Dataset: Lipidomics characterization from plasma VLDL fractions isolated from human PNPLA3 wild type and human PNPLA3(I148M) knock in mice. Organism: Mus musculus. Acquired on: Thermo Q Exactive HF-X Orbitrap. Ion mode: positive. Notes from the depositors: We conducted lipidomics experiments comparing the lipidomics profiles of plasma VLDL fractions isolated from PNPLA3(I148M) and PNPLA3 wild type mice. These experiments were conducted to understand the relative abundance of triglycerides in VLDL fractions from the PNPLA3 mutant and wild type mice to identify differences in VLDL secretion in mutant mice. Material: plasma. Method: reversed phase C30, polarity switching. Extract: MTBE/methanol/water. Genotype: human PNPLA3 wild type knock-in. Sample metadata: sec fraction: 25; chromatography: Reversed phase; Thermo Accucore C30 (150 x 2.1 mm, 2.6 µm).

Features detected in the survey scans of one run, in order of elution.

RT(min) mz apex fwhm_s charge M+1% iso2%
25.06 421.3651 1.5e5 9 - - -
25.09 1099.0928 2.0e5 145 - - -
25.09 252.1811 1.7e5 11 - - -
25.09 496.3848 1.6e5 19 - - -
25.11 248.1120 2.2e5 146 - - -
25.11 1021.0993 1.8e5 24 - - -
25.11 1071.9395 1.6e5 17 - - -
25.11 368.3636 1.5e5 8 - - -
25.14 407.3347 1.7e5 15 - - -
25.14 249.0958 1.5e5 5 - - -
25.14 533.5407 1.5e5 8 - - -
25.15 679.5754 8.0e5 133 1 51 -
25.15 1043.0298 2.1e5 22 - - -
25.15 245.1360 1.4e5 10 - - -
25.15 357.1882 1.4e5 6 - - -
25.16 220.1057 2.2e5 133 - - -
25.16 263.1116 1.5e5 14 - - -
25.16 273.1311 1.4e5 6 - - -
25.18 668.6175 2.2e5 15 1 59 -
25.18 1127.1241 1.7e5 13 - - -
25.18 757.6927 1.7e5 12 - - -
25.19 213.1097 4.4e5 154 - - -
25.19 201.1598 2.8e5 153 - - -
25.19 311.2557 2.2e5 144 - - -
25.19 830.7101 1.6e5 9 - - -
25.19 288.2532 1.5e5 11 - - -
25.21 234.0973 8.1e5 159 - - -
25.21 207.0851 3.8e5 137 - - -
25.21 356.2852 2.6e5 79 - - -
25.21 287.1466 2.4e5 145 - - -
25.21 224.8317 1.7e5 20 - - -
25.22 744.6730 2.0e5 10 - - -
25.22 320.2558 1.6e5 13 - - -
25.22 524.3675 1.5e5 12 - - -
25.24 283.0802 3.0e5 199 - - -
25.24 360.3236 2.3e5 133 - - -
25.24 453.3252 1.4e5 10 - - -
25.24 725.6882 1.4e5 6 - - -
25.25 232.1654 1.7e5 7 - - -
25.25 469.3930 1.7e5 9 - - -
